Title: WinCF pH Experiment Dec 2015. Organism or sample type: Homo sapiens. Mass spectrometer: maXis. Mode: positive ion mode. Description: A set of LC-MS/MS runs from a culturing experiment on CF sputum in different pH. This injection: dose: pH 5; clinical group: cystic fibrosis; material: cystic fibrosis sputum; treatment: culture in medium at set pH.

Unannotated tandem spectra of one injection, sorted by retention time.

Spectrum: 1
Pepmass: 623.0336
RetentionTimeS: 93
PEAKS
[122.0562, 32%]
[130.0633, 29%]
[130.0837, 29%]
[144.9318, 34%]
[182.0533, 40%]
[188.0675, 36%]
[209.0581, 39%]
[250.0640, 50%]
[330.9622, 26%]
[336.9528, 32%]
[371.9471, 48%]
[381.0075, 29%]
[406.0540, 35%]
[413.2602, 26%]
[431.1090, 36%]
[433.9742, 28%]
[452.8015, 38%]
[455.9839, 42%]
[463.1306, 26%]
[471.9552, 28%]
[475.9758, 49%]
[476.8132, 29%]
[477.9947, 24%]
[525.1885, 34%]
[531.1552, 24%]
[540.0032, 38%]
[541.0095, 34%]
[623.0290, 100%]
//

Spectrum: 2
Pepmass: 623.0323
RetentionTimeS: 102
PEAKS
[189.0692, 33%]
[244.1422, 28%]
[249.0746, 34%]
[255.7829, 24%]
[271.1568, 31%]
[289.9539, 56%]
[291.9375, 28%]
[297.0135, 33%]
[298.0011, 39%]
[339.1713, 26%]
[346.1519, 38%]
[359.8663, 27%]
[373.9778, 30%]
[392.9697, 30%]
[411.9920, 27%]
[414.1212, 32%]
[414.1981, 29%]
[429.0022, 20%]
[434.4089, 49%]
[452.8690, 31%]
[482.9139, 38%]
[486.0556, 22%]
[534.0682, 22%]
[540.0090, 81%]
[541.0139, 24%]
[558.0085, 26%]
[620.6906, 28%]
[623.0301, 100%]
//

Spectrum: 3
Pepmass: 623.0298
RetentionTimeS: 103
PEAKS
[146.0611, 36%]
[188.0634, 42%]
[206.0993, 47%]
[268.9222, 28%]
[285.1199, 31%]
[339.2004, 42%]
[354.0222, 25%]
[393.9682, 44%]
[395.9782, 36%]
[400.1626, 38%]
[411.9838, 26%]
[415.9736, 34%]
[416.9699, 38%]
[420.0159, 34%]
[427.0567, 39%]
[435.0927, 33%]
[435.9888, 37%]
[448.8672, 31%]
[455.9921, 46%]
[467.1518, 40%]
[478.0725, 40%]
[495.9888, 42%]
[530.9165, 24%]
[541.0092, 37%]
[554.9648, 26%]
[558.0084, 46%]
[621.0272, 38%]
[623.0239, 100%]
//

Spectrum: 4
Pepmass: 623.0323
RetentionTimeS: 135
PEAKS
[169.0933, 22%]
[177.0430, 17%]
[257.1232, 16%]
[269.0071, 36%]
[279.9442, 19%]
[285.1503, 20%]
[290.0182, 15%]
[317.1035, 20%]
[337.1132, 21%]
[349.0243, 15%]
[351.2562, 14%]
[357.9118, 18%]
[358.8677, 18%]
[392.8555, 15%]
[393.9990, 18%]
[396.1445, 14%]
[398.2126, 16%]
[413.9878, 16%]
[415.9680, 15%]
[469.0875, 25%]
[478.1901, 16%]
[487.8148, 16%]
[510.1736, 27%]
[511.2639, 14%]
[534.2245, 24%]
[540.0051, 36%]
[540.1543, 20%]
[623.0328, 100%]
//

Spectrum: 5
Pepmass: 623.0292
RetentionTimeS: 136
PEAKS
[132.1024, 49%]
[137.1302, 52%]
[212.9214, 63%]
[227.9271, 49%]
[267.9354, 53%]
[269.1277, 43%]
[291.9476, 54%]
[294.9478, 52%]
[299.1414, 74%]
[321.0521, 54%]
[331.2007, 61%]
[333.9487, 48%]
[337.9568, 48%]
[354.8194, 48%]
[362.9273, 46%]
[370.9239, 43%]
[391.9732, 53%]
[400.9742, 58%]
[415.9754, 44%]
[461.4761, 63%]
[464.0162, 56%]
[495.1701, 50%]
[505.8839, 46%]
[513.2658, 57%]
[539.9965, 71%]
[540.0031, 75%]
[558.0126, 100%]
[561.0931, 63%]
//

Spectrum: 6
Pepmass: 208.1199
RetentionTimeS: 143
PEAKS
[86.0947, 11%]
[100.0518, 7%]
[101.9878, 8%]
[104.0498, 6%]
[115.0506, 9%]
[118.9033, 5%]
[138.0840, 9%]
[139.9778, 10%]
[149.0530, 14%]
[149.9523, 7%]
[152.0433, 9%]
[157.9930, 9%]
[165.0234, 7%]
[166.0644, 8%]
[167.0624, 8%]
[168.0653, 100%]
[171.0323, 11%]
[171.0583, 6%]
[181.0434, 13%]
[181.0755, 6%]
[182.0827, 7%]
[183.0899, 40%]
[183.1142, 6%]
[184.0785, 6%]
[192.0824, 9%]
[193.0700, 6%]
[194.9695, 11%]
[196.0637, 37%]
//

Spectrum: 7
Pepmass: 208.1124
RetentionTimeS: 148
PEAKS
[97.9906, 14%]
[116.9303, 9%]
[116.9948, 8%]
[124.0894, 14%]
[125.0790, 12%]
[126.9467, 12%]
[128.0038, 10%]
[140.0696, 9%]
[141.0547, 16%]
[141.9888, 11%]
[143.0021, 16%]
[148.0837, 8%]
[155.0608, 13%]
[157.9930, 10%]
[162.9639, 15%]
[168.0664, 100%]
[173.1367, 13%]
[177.9964, 7%]
[180.0791, 10%]
[181.0701, 9%]
[182.0865, 12%]
[183.0631, 12%]
[183.0897, 83%]
[196.0623, 52%]
[196.8392, 10%]
//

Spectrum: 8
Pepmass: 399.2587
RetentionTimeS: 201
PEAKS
[98.0635, 12%]
[110.0737, 23%]
[114.0401, 14%]
[114.0571, 16%]
[115.0507, 12%]
[115.0869, 11%]
[129.0984, 17%]
[130.0546, 13%]
[136.0755, 17%]
[157.1351, 13%]
[169.1631, 11%]
[178.0602, 11%]
[179.0776, 11%]
[185.0995, 11%]
[215.1367, 100%]
[216.1375, 23%]
[218.1161, 12%]
[222.0650, 11%]
[235.0896, 11%]
[240.1826, 10%]
[241.1294, 11%]
[271.9628, 13%]
[277.0646, 11%]
[286.1650, 15%]
[311.1773, 11%]
[347.1106, 10%]
[358.1752, 10%]
[360.8741, 11%]
//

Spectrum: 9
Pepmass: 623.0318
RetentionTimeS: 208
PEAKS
[136.0608, 56%]
[166.1029, 41%]
[173.0898, 37%]
[187.0710, 38%]
[193.0176, 47%]
[213.1653, 57%]
[220.9851, 38%]
[241.0800, 40%]
[244.1268, 45%]
[254.0278, 39%]
[258.0996, 47%]
[299.0625, 51%]
[305.1193, 43%]
[312.1389, 40%]
[331.1973, 43%]
[333.1103, 44%]
[353.0207, 40%]
[354.2207, 41%]
[373.9780, 45%]
[375.0051, 43%]
[390.9626, 41%]
[413.2625, 67%]
[512.1678, 50%]
[539.2815, 47%]
[540.0758, 56%]
[544.8401, 44%]
[561.1971, 41%]
[623.0286, 100%]
//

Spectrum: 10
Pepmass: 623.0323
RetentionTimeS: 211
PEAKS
[120.0745, 51%]
[138.1284, 84%]
[173.0930, 63%]
[187.1117, 53%]
[215.0996, 49%]
[216.1125, 59%]
[256.1328, 60%]
[287.1409, 57%]
[333.9597, 53%]
[351.9979, 42%]
[354.0522, 45%]
[357.1787, 41%]
[376.1261, 52%]
[426.0386, 51%]
[432.0049, 56%]
[435.7856, 66%]
[449.1791, 63%]
[450.9968, 49%]
[477.9814, 43%]
[485.2977, 60%]
[505.1421, 51%]
[510.6975, 64%]
[519.3187, 49%]
[540.0239, 63%]
[541.0231, 66%]
[593.3430, 56%]
[618.9880, 81%]
[623.0256, 100%]
//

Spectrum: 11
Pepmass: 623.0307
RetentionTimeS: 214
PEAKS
[127.0902, 28%]
[136.0649, 32%]
[147.0527, 27%]
[152.0605, 44%]
[154.1982, 20%]
[159.0719, 20%]
[264.1388, 25%]
[286.1449, 46%]
[320.0487, 25%]
[321.2056, 24%]
[332.0988, 31%]
[349.9721, 26%]
[355.0631, 27%]
[356.1615, 38%]
[371.6865, 27%]
[403.0792, 24%]
[405.1452, 20%]
[405.2173, 18%]
[412.6946, 37%]
[436.7616, 32%]
[438.1920, 25%]
[441.2183, 23%]
[495.2545, 26%]
[505.2362, 28%]
[606.2987, 23%]
[608.8320, 19%]
[621.3102, 35%]
[623.0298, 100%]
//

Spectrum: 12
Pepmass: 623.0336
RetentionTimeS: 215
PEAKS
[136.0616, 66%]
[138.0514, 88%]
[143.1164, 62%]
[143.1425, 72%]
[147.0672, 80%]
[175.1174, 57%]
[201.1213, 68%]
[218.1250, 100%]
[279.1267, 78%]
[317.1285, 80%]
[322.1326, 68%]
[339.1605, 72%]
[347.0440, 64%]
[357.0475, 70%]
[394.2083, 55%]
[445.0725, 53%]
[455.1948, 59%]
[470.0613, 76%]
[475.9932, 78%]
[477.9817, 68%]
[478.7513, 86%]
[487.2707, 51%]
[527.1357, 64%]
[535.1348, 55%]
[540.0143, 76%]
[541.2686, 54%]
[559.0237, 57%]
[580.8010, 55%]
//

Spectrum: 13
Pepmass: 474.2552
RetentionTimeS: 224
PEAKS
[129.0653, 14%]
[129.1020, 30%]
[139.0879, 14%]
[164.0723, 14%]
[169.1379, 15%]
[173.1263, 23%]
[183.0685, 14%]
[189.1275, 14%]
[203.0825, 20%]
[207.1280, 15%]
[215.1363, 100%]
[216.1374, 14%]
[226.1228, 19%]
[231.1225, 24%]
[236.1238, 15%]
[241.1152, 22%]
[245.0875, 28%]
[256.1359, 14%]
[263.1476, 19%]
[265.0941, 14%]
[270.1429, 19%]
[286.1307, 14%]
[295.1295, 20%]
[317.6807, 15%]
[329.1202, 19%]
[341.1342, 14%]
[359.1953, 14%]
[456.2341, 15%]
//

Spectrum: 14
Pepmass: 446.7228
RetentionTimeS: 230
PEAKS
[116.0690, 59%]
[120.0810, 23%]
[122.0935, 18%]
[128.0849, 17%]
[129.0999, 29%]
[132.1048, 15%]
[136.0765, 69%]
[143.1140, 24%]
[169.1295, 20%]
[175.0569, 17%]
[187.1430, 100%]
[208.0733, 14%]
[233.1884, 16%]
[243.1462, 25%]
[251.1072, 25%]
[258.1475, 18%]
[264.0192, 15%]
[279.1325, 17%]
[300.1567, 16%]
[304.7132, 19%]
[305.1610, 16%]
[324.0978, 16%]
[355.1552, 21%]
[382.2307, 15%]
[400.1724, 34%]
[415.6884, 18%]
[426.2678, 16%]
[429.2123, 17%]
//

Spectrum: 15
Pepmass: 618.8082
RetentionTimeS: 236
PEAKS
[136.0731, 100%]
[159.0919, 40%]
[173.0897, 49%]
[177.0879, 38%]
[202.1233, 38%]
[203.1007, 37%]
[221.1105, 38%]
[229.1202, 37%]
[229.1528, 36%]
[254.1609, 39%]
[258.1570, 40%]
[272.1036, 38%]
[284.1675, 51%]
[286.1481, 46%]
[348.1893, 41%]
[362.1666, 42%]
[390.3416, 44%]
[416.2396, 41%]
[480.0742, 50%]
[488.8075, 38%]
[489.1635, 51%]
[497.1805, 42%]
[510.5897, 47%]
[516.7713, 42%]
[526.0770, 45%]
[530.4678, 44%]
[541.9761, 36%]
[542.7909, 42%]
//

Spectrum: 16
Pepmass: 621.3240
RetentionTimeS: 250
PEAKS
[120.0803, 83%]
[120.0985, 32%]
[136.0745, 34%]
[171.1572, 36%]
[172.1051, 34%]
[178.0017, 34%]
[187.0709, 35%]
[217.0868, 34%]
[245.0749, 32%]
[277.8393, 45%]
[286.1425, 100%]
[302.1102, 34%]
[320.1148, 46%]
[322.9499, 30%]
[341.2355, 31%]
[349.2657, 34%]
[364.0151, 31%]
[371.2312, 51%]
[387.2000, 37%]
[395.0334, 36%]
[400.2303, 73%]
[405.2104, 68%]
[405.2530, 36%]
[476.0059, 37%]
[518.3166, 42%]
[529.1363, 33%]
[540.0231, 55%]
[587.2236, 36%]
//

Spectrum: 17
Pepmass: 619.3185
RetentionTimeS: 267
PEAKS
[153.0549, 42%]
[181.0623, 53%]
[182.0828, 57%]
[185.1564, 42%]
[187.1145, 44%]
[200.1358, 42%]
[202.1205, 41%]
[203.0458, 53%]
[219.1493, 49%]
[224.1049, 42%]
[229.1474, 40%]
[243.1215, 58%]
[243.1494, 56%]
[247.1464, 45%]
[262.1330, 50%]
[267.0772, 49%]
[281.1430, 42%]
[296.1167, 46%]
[325.1832, 40%]
[326.1733, 100%]
[328.1726, 42%]
[362.1828, 80%]
[368.8596, 47%]
[444.6867, 60%]
[449.0529, 50%]
[457.1733, 53%]
[478.2816, 41%]
[557.1028, 48%]
//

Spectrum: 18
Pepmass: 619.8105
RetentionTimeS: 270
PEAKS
[187.0656, 59%]
[189.1185, 51%]
[215.1376, 52%]
[216.1039, 65%]
[219.1455, 51%]
[220.1555, 100%]
[247.1423, 53%]
[248.1500, 100%]
[263.1349, 65%]
[281.1186, 58%]
[281.9735, 69%]
[284.8684, 60%]
[323.1788, 68%]
[353.1851, 68%]
[363.1799, 49%]
[371.2075, 47%]
[376.1879, 55%]
[399.1097, 47%]
[402.9993, 47%]
[438.2335, 71%]
[444.8376, 55%]
[465.9455, 95%]
[468.7776, 63%]
[484.8951, 49%]
[497.2739, 61%]
[499.9950, 49%]
[506.8371, 62%]
[532.5626, 58%]
//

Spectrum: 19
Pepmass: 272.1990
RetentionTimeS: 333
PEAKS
[97.9907, 11%]
[109.1025, 13%]
[111.0896, 13%]
[115.0592, 14%]
[133.0294, 10%]
[137.0698, 15%]
[148.0838, 12%]
[155.1004, 10%]
[157.0151, 10%]
[158.0579, 11%]
[159.0678, 78%]
[160.0695, 38%]
[161.0814, 10%]
[162.0492, 13%]
[168.0776, 30%]
[169.0855, 11%]
[172.0764, 56%]
[173.0850, 23%]
[180.9606, 10%]
[184.0735, 67%]
[185.0801, 29%]
[186.0893, 32%]
[198.0880, 12%]
[199.0993, 13%]
[227.0936, 10%]
[252.2692, 14%]
[270.1840, 27%]
[272.2015, 100%]
//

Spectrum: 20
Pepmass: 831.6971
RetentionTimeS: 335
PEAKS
[109.0998, 13%]
[164.9162, 9%]
[184.0729, 100%]
[186.1911, 9%]
[245.1031, 10%]
[267.1227, 9%]
[295.0982, 11%]
[317.0576, 9%]
[337.2703, 15%]
[347.2514, 11%]
[399.2090, 11%]
[400.1668, 12%]
[456.0985, 9%]
[457.9770, 11%]
[467.1177, 12%]
[494.8298, 9%]
[523.1131, 9%]
[568.8806, 10%]
[576.9315, 11%]
[586.3715, 9%]
[587.7394, 15%]
[602.8380, 10%]
[617.1843, 11%]
[648.6545, 10%]
[650.9653, 9%]
[679.0358, 14%]
[742.4744, 11%]
[810.6714, 10%]
//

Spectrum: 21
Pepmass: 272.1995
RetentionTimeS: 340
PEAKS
[95.0892, 9%]
[119.0833, 7%]
[130.0632, 13%]
[137.0953, 7%]
[145.0548, 8%]
[154.0229, 8%]
[159.0663, 80%]
[160.0718, 26%]
[161.0787, 7%]
[162.0553, 7%]
[162.0845, 10%]
[169.0802, 8%]
[172.0746, 50%]
[172.1208, 7%]
[173.0829, 25%]
[184.0748, 33%]
[185.0829, 21%]
[186.0903, 21%]
[193.0313, 8%]
[193.9660, 7%]
[198.0917, 12%]
[200.0879, 7%]
[200.1075, 7%]
[201.0733, 8%]
[210.0795, 7%]
[212.1031, 9%]
[270.1829, 19%]
[272.1986, 100%]
//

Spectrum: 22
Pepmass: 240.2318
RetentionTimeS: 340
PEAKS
[103.0565, 1%]
[117.0639, 2%]
[121.1027, 1%]
[129.0675, 2%]
[130.0628, 2%]
[131.0717, 2%]
[141.9865, 2%]
[144.0434, 2%]
[145.0524, 4%]
[154.0599, 2%]
[155.0785, 2%]
[158.0597, 1%]
[159.0661, 28%]
[165.0208, 1%]
[168.0791, 13%]
[170.0572, 1%]
[172.0741, 6%]
[173.0789, 3%]
[177.0429, 1%]
[183.0675, 1%]
[184.0746, 100%]
[184.2134, 2%]
[185.0264, 2%]
[185.0806, 48%]
[186.0891, 11%]
[198.0898, 7%]
[199.0984, 2%]
[212.1120, 2%]
//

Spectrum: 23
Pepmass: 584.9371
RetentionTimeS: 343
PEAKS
[120.0810, 15%]
[168.9939, 100%]
[169.9958, 22%]
[183.1008, 15%]
[184.1244, 13%]
[190.1203, 13%]
[202.0893, 16%]
[204.0808, 19%]
[244.9006, 12%]
[278.1707, 13%]
[281.1461, 12%]
[305.1157, 21%]
[306.8613, 14%]
[318.9469, 17%]
[332.2036, 14%]
[340.8904, 17%]
[343.1256, 12%]
[354.9564, 26%]
[355.9628, 13%]
[356.9655, 25%]
[360.3528, 11%]
[372.9712, 12%]
[395.1005, 13%]
[404.9008, 14%]
[437.1891, 27%]
[479.1641, 12%]
[500.9419, 14%]
[546.8926, 12%]
//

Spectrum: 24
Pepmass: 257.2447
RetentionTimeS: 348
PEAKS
[109.0998, 9%]
[111.9818, 9%]
[118.9250, 10%]
[123.0861, 15%]
[128.0601, 12%]
[129.1060, 15%]
[133.0684, 13%]
[134.9439, 10%]
[154.9445, 16%]
[155.0856, 11%]
[158.0565, 30%]
[159.0667, 100%]
[160.0713, 22%]
[162.0537, 12%]
[168.0351, 15%]
[172.0754, 26%]
[172.1077, 13%]
[173.0826, 23%]
[174.0745, 9%]
[175.0700, 26%]
[184.0743, 13%]
[185.0893, 15%]
[186.0865, 47%]
[188.0740, 10%]
[198.0940, 17%]
[205.0476, 11%]
[212.0811, 9%]
[214.1250, 8%]
//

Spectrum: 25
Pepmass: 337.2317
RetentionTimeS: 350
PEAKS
[95.0864, 8%]
[111.0854, 9%]
[117.0508, 11%]
[131.0809, 12%]
[132.8896, 8%]
[133.0592, 7%]
[143.0878, 9%]
[144.0453, 11%]
[150.0984, 8%]
[159.0066, 8%]
[162.0544, 100%]
[163.0565, 18%]
[164.0650, 9%]
[167.0881, 10%]
[173.1394, 7%]
[174.0524, 27%]
[181.0408, 11%]
[195.0889, 7%]
[211.0806, 12%]
[212.1042, 10%]
[216.1798, 8%]
[217.0868, 10%]
[225.0760, 8%]
[226.0015, 8%]
[251.1149, 8%]
[251.1464, 8%]
[264.0578, 9%]
[335.0177, 10%]
//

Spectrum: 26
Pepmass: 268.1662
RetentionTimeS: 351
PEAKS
[105.0681, 10%]
[109.0997, 7%]
[114.9674, 7%]
[128.0533, 9%]
[129.0698, 6%]
[145.1052, 7%]
[157.0548, 7%]
[157.9729, 6%]
[158.0589, 7%]
[159.0683, 63%]
[160.0705, 15%]
[168.0797, 21%]
[172.0731, 37%]
[173.0819, 12%]
[183.0635, 10%]
[184.0746, 100%]
[185.0814, 41%]
[186.0902, 8%]
[196.0790, 14%]
[197.0816, 8%]
[198.0905, 10%]
[209.0866, 7%]
[210.0889, 12%]
[211.0862, 7%]
[211.1083, 7%]
[212.1128, 7%]
[225.1206, 7%]
[237.1084, 7%]
//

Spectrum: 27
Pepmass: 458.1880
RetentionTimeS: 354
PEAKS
[136.9199, 16%]
[137.1325, 6%]
[138.8629, 7%]
[154.9292, 5%]
[173.0164, 5%]
[227.0516, 5%]
[264.9986, 5%]
[267.1257, 6%]
[271.0323, 5%]
[272.8308, 6%]
[283.1161, 5%]
[287.0297, 6%]
[319.1924, 81%]
[320.1935, 10%]
[320.6960, 5%]
[321.2302, 5%]
[323.1892, 6%]
[325.9505, 6%]
[329.1273, 5%]
[337.2042, 100%]
[338.2076, 23%]
[339.2183, 5%]
[343.1697, 6%]
[355.2134, 20%]
[360.2162, 8%]
[365.1803, 6%]
[412.2945, 8%]
[455.2616, 5%]
//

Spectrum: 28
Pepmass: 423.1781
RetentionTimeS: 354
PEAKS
[123.0927, 14%]
[126.0658, 10%]
[129.0992, 13%]
[142.9370, 100%]
[143.9365, 10%]
[144.9389, 11%]
[145.0705, 9%]
[167.0289, 12%]
[180.0604, 13%]
[195.0250, 9%]
[206.1278, 10%]
[249.0933, 10%]
[275.1090, 11%]
[289.1419, 10%]
[296.1575, 10%]
[301.1354, 11%]
[302.9354, 10%]
[307.1399, 10%]
[327.1863, 10%]
[328.1003, 10%]
[329.1129, 13%]
[331.2151, 10%]
[339.0576, 10%]
[339.2077, 12%]
[355.2164, 11%]
[362.9879, 9%]
[365.2297, 10%]
[421.2485, 10%]
//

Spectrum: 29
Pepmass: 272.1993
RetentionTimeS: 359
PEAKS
[95.0612, 3%]
[118.0033, 3%]
[130.0638, 7%]
[139.0832, 3%]
[143.0853, 3%]
[146.0635, 5%]
[149.0675, 3%]
[157.0649, 3%]
[158.0590, 3%]
[159.0674, 99%]
[160.0704, 20%]
[161.9732, 3%]
[168.0793, 6%]
[169.0694, 3%]
[172.0748, 56%]
[173.0831, 11%]
[184.0747, 33%]
[184.1022, 3%]
[185.0807, 30%]
[186.0885, 10%]
[187.1144, 3%]
[188.0973, 3%]
[197.0876, 3%]
[198.0916, 11%]
[199.0983, 3%]
[213.1228, 3%]
[270.1831, 22%]
[272.2002, 100%]
//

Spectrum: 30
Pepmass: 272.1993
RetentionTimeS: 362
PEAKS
[97.9906, 4%]
[101.9516, 2%]
[130.0645, 4%]
[132.0795, 4%]
[144.0428, 4%]
[145.0483, 3%]
[155.0855, 2%]
[158.0580, 5%]
[159.0672, 85%]
[160.0723, 19%]
[161.0758, 2%]
[165.0744, 2%]
[168.0803, 6%]
[169.0814, 4%]
[170.0667, 2%]
[172.0735, 37%]
[173.0801, 6%]
[175.0949, 2%]
[184.0748, 41%]
[185.0818, 27%]
[186.0884, 15%]
[197.0596, 2%]
[198.0899, 5%]
[199.0945, 5%]
[214.1194, 3%]
[229.1432, 2%]
[270.1832, 22%]
[272.1996, 100%]
//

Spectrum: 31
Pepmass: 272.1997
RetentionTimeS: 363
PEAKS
[117.9925, 2%]
[130.0640, 2%]
[144.0930, 2%]
[145.0517, 4%]
[156.0774, 2%]
[158.0589, 2%]
[159.0670, 75%]
[160.0695, 18%]
[161.0708, 2%]
[167.0730, 3%]
[168.0796, 5%]
[171.0635, 2%]
[172.0751, 27%]
[173.0806, 12%]
[174.0861, 3%]
[184.0744, 26%]
[184.1085, 3%]
[185.0806, 22%]
[186.0885, 9%]
[187.0870, 2%]
[198.0870, 6%]
[199.0937, 3%]
[200.1056, 2%]
[202.9352, 2%]
[228.1355, 2%]
[234.9127, 2%]
[270.1841, 22%]
[272.1994, 100%]
//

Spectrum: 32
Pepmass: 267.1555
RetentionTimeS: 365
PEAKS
[93.0122, 11%]
[110.9785, 16%]
[123.0354, 12%]
[131.0849, 11%]
[133.1028, 14%]
[135.1217, 18%]
[154.9395, 11%]
[155.0484, 16%]
[158.0610, 14%]
[159.0658, 89%]
[160.0727, 12%]
[168.0809, 29%]
[172.0732, 35%]
[183.0665, 14%]
[184.0750, 100%]
[185.0818, 87%]
[186.0903, 30%]
[192.9678, 13%]
[196.0643, 12%]
[196.0713, 13%]
[197.0773, 18%]
[198.0897, 28%]
[207.0879, 11%]
[210.0888, 75%]
[212.1003, 15%]
[222.0072, 11%]
[225.0878, 14%]
[228.0682, 17%]
//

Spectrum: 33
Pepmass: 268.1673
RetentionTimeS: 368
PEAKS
[105.0762, 5%]
[115.0293, 5%]
[123.0839, 5%]
[128.9863, 5%]
[146.0596, 6%]
[153.1237, 5%]
[158.0576, 5%]
[159.0665, 73%]
[160.0709, 8%]
[168.0792, 14%]
[170.0621, 8%]
[172.0761, 18%]
[173.0809, 8%]
[175.0068, 5%]
[183.0706, 10%]
[184.0745, 100%]
[185.0814, 55%]
[186.0889, 21%]
[193.0494, 7%]
[196.0710, 10%]
[197.0916, 7%]
[198.0909, 13%]
[199.0897, 5%]
[200.0991, 6%]
[209.0838, 5%]
[210.0887, 16%]
[212.1087, 9%]
[224.1047, 7%]
//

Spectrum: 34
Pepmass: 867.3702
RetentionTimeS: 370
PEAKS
[184.0703, 3%]
[201.8490, 2%]
[204.0836, 2%]
[215.1344, 2%]
[310.0873, 2%]
[369.1531, 2%]
[395.2030, 2%]
[437.1978, 5%]
[438.2912, 2%]
[449.9627, 2%]
[452.2681, 2%]
[452.5471, 2%]
[453.1650, 100%]
[453.8665, 2%]
[453.8972, 2%]
[454.1685, 22%]
[454.2304, 2%]
[455.0975, 2%]
[455.1651, 17%]
[456.1605, 4%]
[456.2805, 2%]
[456.9219, 2%]
[457.3767, 2%]
[525.2607, 2%]
[538.1320, 2%]
[548.2553, 2%]
[606.5641, 2%]
[823.4187, 2%]
//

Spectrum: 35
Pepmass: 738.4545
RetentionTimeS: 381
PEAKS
[97.0307, 10%]
[104.1065, 12%]
[184.0731, 24%]
[186.0798, 7%]
[265.2511, 8%]
[285.2206, 8%]
[321.2357, 8%]
[324.2434, 10%]
[325.2259, 7%]
[325.3191, 12%]
[326.9993, 9%]
[335.9533, 9%]
[337.0948, 7%]
[340.2923, 9%]
[354.9317, 9%]
[366.1535, 9%]
[411.1651, 8%]
[437.1926, 100%]
[437.2765, 10%]
[438.1901, 50%]
[449.1705, 7%]
[456.9647, 9%]
[497.2203, 8%]
[536.1649, 8%]
[602.5886, 8%]
[655.1050, 9%]
[680.9948, 7%]
[734.4572, 9%]
//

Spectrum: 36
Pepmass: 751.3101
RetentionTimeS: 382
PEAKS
[110.0570, 5%]
[120.9693, 4%]
[123.1148, 4%]
[136.0801, 3%]
[184.0719, 16%]
[268.1307, 4%]
[299.1620, 5%]
[311.1070, 4%]
[318.2976, 4%]
[321.1875, 4%]
[323.1572, 3%]
[337.0995, 49%]
[337.1642, 5%]
[337.2263, 4%]
[357.1787, 4%]
[414.0119, 4%]
[420.8597, 4%]
[436.2089, 4%]
[437.1918, 100%]
[438.1976, 21%]
[455.3005, 6%]
[463.0105, 5%]
[524.9149, 4%]
[546.8602, 3%]
[554.0942, 4%]
[607.5471, 4%]
[619.3193, 4%]
[670.1033, 3%]
//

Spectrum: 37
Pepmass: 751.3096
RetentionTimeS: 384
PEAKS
[166.0465, 10%]
[172.0764, 8%]
[184.0715, 9%]
[293.2092, 8%]
[306.9136, 8%]
[307.1505, 8%]
[313.2777, 8%]
[321.2196, 8%]
[335.2578, 8%]
[337.1044, 88%]
[337.1477, 14%]
[338.1142, 12%]
[341.1805, 9%]
[362.2725, 13%]
[367.2004, 8%]
[423.1916, 8%]
[437.1907, 100%]
[438.0335, 10%]
[438.1965, 28%]
[439.2300, 11%]
[450.2794, 9%]
[479.2077, 7%]
[486.7044, 9%]
[493.3051, 8%]
[549.8721, 8%]
[563.4832, 10%]
[615.5060, 10%]
[665.0696, 8%]
//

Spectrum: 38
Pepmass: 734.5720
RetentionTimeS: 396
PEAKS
[175.1304, 6%]
[184.0731, 100%]
[185.0777, 10%]
[186.0788, 9%]
[256.0977, 4%]
[302.1298, 4%]
[305.1261, 6%]
[316.3109, 4%]
[317.3229, 6%]
[321.2338, 8%]
[331.1826, 6%]
[338.3026, 4%]
[358.2389, 4%]
[364.2768, 4%]
[391.2847, 6%]
[412.1573, 5%]
[417.2663, 4%]
[437.1932, 36%]
[438.1966, 11%]
[439.1992, 7%]
[474.6882, 5%]
[481.3555, 6%]
[527.2173, 6%]
[579.9527, 6%]
[590.5714, 5%]
[593.5946, 5%]
[596.2857, 6%]
[716.5787, 4%]
//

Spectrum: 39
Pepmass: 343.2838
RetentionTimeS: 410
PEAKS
[95.0863, 16%]
[97.0659, 18%]
[98.9848, 17%]
[99.0105, 17%]
[105.0335, 76%]
[134.0788, 20%]
[151.1497, 16%]
[162.0540, 19%]
[163.0739, 100%]
[164.0797, 34%]
[184.0729, 20%]
[185.0100, 26%]
[187.0789, 20%]
[211.1034, 17%]
[227.0214, 17%]
[241.2371, 16%]
[256.2057, 20%]
[256.2566, 25%]
[260.1312, 17%]
[264.2722, 26%]
[277.1403, 17%]
[282.2783, 17%]
[286.3104, 25%]
[301.2973, 19%]
[328.2305, 21%]
[341.2039, 24%]
[341.2600, 27%]
[341.3537, 16%]
//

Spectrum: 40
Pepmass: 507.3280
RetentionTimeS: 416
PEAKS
[97.1032, 15%]
[109.1029, 11%]
[110.0716, 11%]
[111.1189, 14%]
[121.1049, 22%]
[122.1023, 11%]
[135.1160, 22%]
[153.1251, 29%]
[155.0113, 12%]
[166.0618, 10%]
[171.1364, 36%]
[184.0462, 11%]
[184.0697, 21%]
[216.0658, 12%]
[239.1393, 10%]
[244.1329, 13%]
[264.2700, 15%]
[295.2217, 11%]
[309.3004, 11%]
[315.1996, 13%]
[321.0379, 11%]
[322.3179, 10%]
[345.2020, 10%]
[366.2968, 10%]
[447.1632, 12%]
[451.3599, 10%]
[471.1822, 11%]
[507.3257, 100%]
//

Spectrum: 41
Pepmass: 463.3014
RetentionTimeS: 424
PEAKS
[105.0710, 14%]
[129.0721, 6%]
[130.0541, 8%]
[136.0499, 7%]
[138.0583, 7%]
[152.0138, 7%]
[170.0951, 7%]
[186.0517, 7%]
[193.0811, 7%]
[236.1696, 10%]
[241.0737, 10%]
[242.2851, 7%]
[276.1817, 7%]
[287.2420, 7%]
[292.2972, 23%]
[293.1036, 9%]
[293.3021, 12%]
[308.2559, 10%]
[320.2939, 7%]
[320.3200, 7%]
[321.2160, 7%]
[323.2787, 6%]
[333.1645, 7%]
[358.8111, 6%]
[365.1310, 9%]
[371.2533, 7%]
[377.1856, 9%]
[463.3044, 100%]
//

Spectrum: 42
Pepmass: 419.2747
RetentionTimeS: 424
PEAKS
[105.0722, 9%]
[109.1018, 11%]
[121.1005, 9%]
[124.9977, 9%]
[136.9316, 12%]
[140.9155, 10%]
[164.9213, 8%]
[171.0609, 12%]
[186.0662, 13%]
[187.0682, 10%]
[200.1047, 11%]
[221.0559, 12%]
[240.2873, 10%]
[244.9598, 10%]
[257.1359, 13%]
[264.2692, 18%]
[268.2935, 11%]
[314.2038, 10%]
[322.2126, 15%]
[323.2608, 9%]
[333.1707, 25%]
[337.2044, 15%]
[339.2111, 13%]
[339.2627, 9%]
[341.2245, 9%]
[363.1849, 9%]
[365.1918, 9%]
[419.2762, 100%]
//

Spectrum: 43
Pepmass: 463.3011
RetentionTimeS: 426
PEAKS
[115.1061, 9%]
[120.0810, 8%]
[139.1161, 7%]
[140.0696, 10%]
[147.0791, 8%]
[156.0733, 8%]
[163.0731, 7%]
[175.1173, 7%]
[184.0698, 11%]
[186.0519, 9%]
[186.0907, 9%]
[187.0573, 10%]
[220.1347, 7%]
[222.1834, 8%]
[242.2929, 8%]
[252.1492, 8%]
[254.0087, 7%]
[261.1553, 7%]
[266.1390, 7%]
[278.9372, 8%]
[292.2994, 18%]
[293.3035, 7%]
[328.2156, 7%]
[368.1076, 8%]
[378.1915, 7%]
[447.1001, 7%]
[447.2557, 8%]
[463.3002, 100%]
//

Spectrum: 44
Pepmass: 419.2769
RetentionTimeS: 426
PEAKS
[111.0728, 11%]
[113.0551, 11%]
[121.0969, 11%]
[153.0868, 10%]
[184.0730, 11%]
[186.0798, 12%]
[209.0809, 10%]
[217.1629, 11%]
[236.8698, 10%]
[264.2692, 11%]
[293.1277, 15%]
[294.1461, 10%]
[294.2346, 10%]
[305.2060, 10%]
[309.1640, 10%]
[313.1957, 12%]
[317.1990, 10%]
[323.2429, 12%]
[335.3124, 13%]
[337.2372, 12%]
[339.2248, 16%]
[341.2172, 10%]
[343.1919, 10%]
[365.1234, 10%]
[400.2820, 11%]
[403.6738, 10%]
[405.2169, 10%]
[419.2736, 100%]
//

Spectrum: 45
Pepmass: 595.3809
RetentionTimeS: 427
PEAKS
[134.0907, 15%]
[165.1638, 16%]
[168.0633, 12%]
[184.0757, 25%]
[185.0750, 14%]
[242.2776, 15%]
[265.2186, 15%]
[277.2143, 15%]
[286.3093, 17%]
[287.1138, 14%]
[293.2043, 41%]
[301.1387, 14%]
[319.2256, 21%]
[320.2190, 18%]
[322.2334, 12%]
[325.2329, 15%]
[328.1902, 12%]
[341.2169, 18%]
[341.3161, 12%]
[342.3084, 16%]
[344.2199, 13%]
[344.3232, 14%]
[350.2755, 14%]
[356.2285, 12%]
[364.2690, 14%]
[465.2372, 15%]
[509.8484, 12%]
[595.3809, 100%]
//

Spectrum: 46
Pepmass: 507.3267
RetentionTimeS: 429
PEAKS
[45.9110, 9%]
[104.1069, 19%]
[105.1116, 9%]
[124.9988, 7%]
[135.1146, 10%]
[137.0509, 8%]
[138.0604, 8%]
[153.1258, 12%]
[173.1418, 7%]
[181.0298, 9%]
[184.0698, 12%]
[193.0974, 12%]
[197.0678, 9%]
[210.0754, 12%]
[250.1137, 8%]
[254.1541, 10%]
[256.3042, 7%]
[264.2739, 8%]
[291.7672, 8%]
[300.1182, 8%]
[320.2365, 8%]
[342.3079, 12%]
[363.2015, 11%]
[395.0249, 7%]
[443.2552, 15%]
[461.2636, 19%]
[462.2636, 15%]
[507.3279, 100%]
//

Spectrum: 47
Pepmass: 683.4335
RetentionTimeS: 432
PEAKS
[120.0788, 6%]
[124.0805, 6%]
[147.0791, 6%]
[167.1097, 6%]
[175.0935, 6%]
[179.1173, 9%]
[199.1637, 8%]
[204.0865, 6%]
[207.7893, 6%]
[213.0896, 6%]
[254.1417, 7%]
[265.2705, 7%]
[281.0927, 7%]
[293.1137, 8%]
[319.2231, 6%]
[333.2043, 9%]
[365.1385, 6%]
[371.2723, 8%]
[382.2498, 7%]
[385.1821, 6%]
[388.2900, 6%]
[423.1056, 7%]
[501.9835, 10%]
[520.2657, 6%]
[555.1474, 7%]
[566.8904, 6%]
[571.3103, 6%]
[683.4304, 100%]
//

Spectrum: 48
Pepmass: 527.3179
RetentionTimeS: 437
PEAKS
[104.1069, 22%]
[105.1129, 5%]
[113.0677, 6%]
[124.9981, 7%]
[131.1156, 6%]
[145.0585, 5%]
[155.0081, 5%]
[173.0216, 7%]
[184.0720, 100%]
[185.0787, 17%]
[187.0581, 6%]
[191.1462, 6%]
[211.1277, 27%]
[212.1272, 8%]
[229.1893, 6%]
[247.2058, 12%]
[285.1567, 6%]
[301.1398, 10%]
[341.2994, 14%]
[354.3012, 8%]
[357.1857, 31%]
[358.1861, 6%]
[381.2605, 10%]
[382.2643, 9%]
[465.2308, 14%]
[466.2392, 6%]
[478.3261, 7%]
[527.3171, 36%]
//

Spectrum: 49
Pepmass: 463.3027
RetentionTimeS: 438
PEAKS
[111.1209, 1%]
[124.9922, 1%]
[127.0363, 1%]
[129.1398, 3%]
[136.0127, 2%]
[137.1348, 2%]
[139.0761, 2%]
[142.0609, 2%]
[155.0643, 3%]
[156.0736, 2%]
[157.0797, 2%]
[162.9461, 2%]
[184.0771, 2%]
[186.0844, 5%]
[192.1043, 2%]
[199.0909, 3%]
[207.0839, 1%]
[215.0887, 3%]
[254.2463, 1%]
[264.2418, 1%]
[285.7378, 2%]
[337.1020, 2%]
[337.1660, 3%]
[377.1949, 3%]
[391.3672, 2%]
[392.2171, 2%]
[447.0284, 2%]
[463.3029, 100%]
//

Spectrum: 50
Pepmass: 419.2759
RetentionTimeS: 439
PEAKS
[110.0736, 2%]
[111.0812, 2%]
[122.0715, 2%]
[129.0924, 5%]
[138.0886, 2%]
[142.0571, 4%]
[147.1104, 2%]
[149.0201, 4%]
[155.0659, 5%]
[156.0748, 2%]
[165.1408, 2%]
[184.0718, 7%]
[185.0696, 3%]
[192.9622, 2%]
[205.0333, 2%]
[234.1424, 2%]
[253.0527, 2%]
[292.3077, 2%]
[293.1355, 16%]
[321.2408, 2%]
[324.1584, 3%]
[327.1252, 2%]
[328.7596, 2%]
[334.1719, 2%]
[335.1995, 3%]
[375.2513, 2%]
[414.8617, 3%]
[419.2759, 100%]
//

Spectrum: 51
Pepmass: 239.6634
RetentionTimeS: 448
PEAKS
[105.0681, 12%]
[106.0668, 12%]
[107.0827, 13%]
[118.9184, 14%]
[119.0876, 12%]
[140.0929, 23%]
[143.0734, 31%]
[154.1067, 11%]
[159.1169, 13%]
[161.0965, 21%]
[165.1025, 14%]
[179.0934, 14%]
[181.0922, 15%]
[182.0951, 16%]
[189.0992, 11%]
[189.1512, 12%]
[195.1000, 12%]
[196.1092, 15%]
[200.0597, 11%]
[203.1108, 27%]
[204.1160, 74%]
[210.1170, 13%]
[211.1251, 16%]
[213.0752, 12%]
[217.0650, 13%]
[218.1335, 100%]
[224.1672, 11%]
[225.1513, 12%]
//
